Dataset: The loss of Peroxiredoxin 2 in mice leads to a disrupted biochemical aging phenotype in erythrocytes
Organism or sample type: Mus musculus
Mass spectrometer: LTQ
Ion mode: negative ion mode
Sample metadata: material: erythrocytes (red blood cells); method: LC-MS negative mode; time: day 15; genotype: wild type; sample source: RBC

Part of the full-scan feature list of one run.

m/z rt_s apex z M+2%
665.7 355 1.4e4 - -
810.4 355 1.6e5 1 -
718.6 356 1.9e4 - -
474.0 356 4.2e4 1 -
634.5 356 1.9e4 - -
445.4 357 1.1e5 - -
812.5 357 3.0e4 - -
791.6 358 1.7e4 - -
844.2 358 1.5e4 - -
767.5 358 1.4e4 - -
137.1 358 1.3e4 - -
186.1 359 5.3e4 - -
165.1 359 3.5e4 - -
620.6 359 3.3e4 - -
858.1 359 2.8e4 - -
760.6 359 2.6e4 - -
373.5 359 1.7e4 - -
879.9 359 1.5e4 1 -
862.3 359 1.5e4 - -
856.3 359 5.1e4 1 -
652.7 359 1.6e4 - -
124.1 360 5.3e4 - -
856.4 360 5.1e4 1 -
717.5 360 2.8e4 - -
184.1 360 3.5e4 - -
541.8 360 3.2e4 1 11
367.4 360 2.2e4 - -
480.3 360 9.6e4 1 9
859.3 360 3.7e4 - -
500.0 360 2.5e4 1 -
666.1 360 2.0e4 - -
559.5 361 3.2e4 - -
570.0 361 2.8e4 1 -
766.4 361 2.4e4 - -
556.3 361 1.7e4 - -
541.2 361 1.6e4 - -
172.4 362 2.7e4 - -
163.2 362 1.7e4 - -
635.8 362 1.4e4 - -
173.0 362 8.1e4 1 -
885.5 363 6.6e4 1 29
761.6 363 1.4e4 - -
862.1 363 2.0e4 - -
278.3 363 1.5e4 - -
759.6 364 4.1e4 - -
106.1 364 1.6e4 - -
345.4 364 2.3e5 1 9
373.1 364 1.8e4 1 -
634.8 365 2.1e4 - -
560.6 365 1.6e4 - -
806.4 365 6.2e4 1 19
106.8 365 9.6e4 - -
646.7 365 1.6e4 - -
857.4 365 1.5e4 - -
831.0 366 1.8e4 - -
666.7 366 2.1e4 - -
517.5 367 2.6e4 - -
861.1 367 4.7e4 - -
762.5 367 1.7e4 - -
281.3 368 1.8e4 - -
446.4 368 4.4e4 - -
664.7 368 1.4e4 - -
106.0 369 2.3e4 - -
518.5 369 1.5e4 - -
860.1 370 8.7e4 - -
873.6 370 6.2e4 - -
172.4 370 2.2e4 - -
790.5 370 2.2e4 - -
665.8 370 1.4e4 - -
818.2 370 6.3e4 1 -
831.7 371 1.6e5 - -
817.7 371 3.4e4 - -
789.5 371 2.6e4 - -
164.1 371 1.7e4 - -
166.1 371 1.8e4 - -
465.4 372 1.9e5 1 9
526.8 372 4.6e4 1 12
782.4 373 1.0e5 1 16
820.2 373 1.3e4 - -
845.6 373 3.3e4 - -
846.2 374 6.0e4 1 23
859.6 374 4.4e4 - -
832.5 375 1.5e5 1 24
409.4 376 1.1e5 1 12
857.5 376 2.6e4 1 -
854.3 377 6.8e4 1 21
159.1 377 3.8e4 - -
145.0 378 1.5e5 1 -
228.8 378 3.1e4 - -
253.4 381 6.2e4 - -
258.9 381 1.4e4 - -
161.1 381 2.0e4 - -
252.5 381 1.4e4 - -
213.2 382 7.5e5 1 2
190.3 382 4.4e4 1 -
158.3 385 4.8e4 - -
122.3 390 2.4e4 - -
254.4 390 2.0e5 - -
133.2 391 6.4e4 - -
190.3 391 5.1e4 1 -
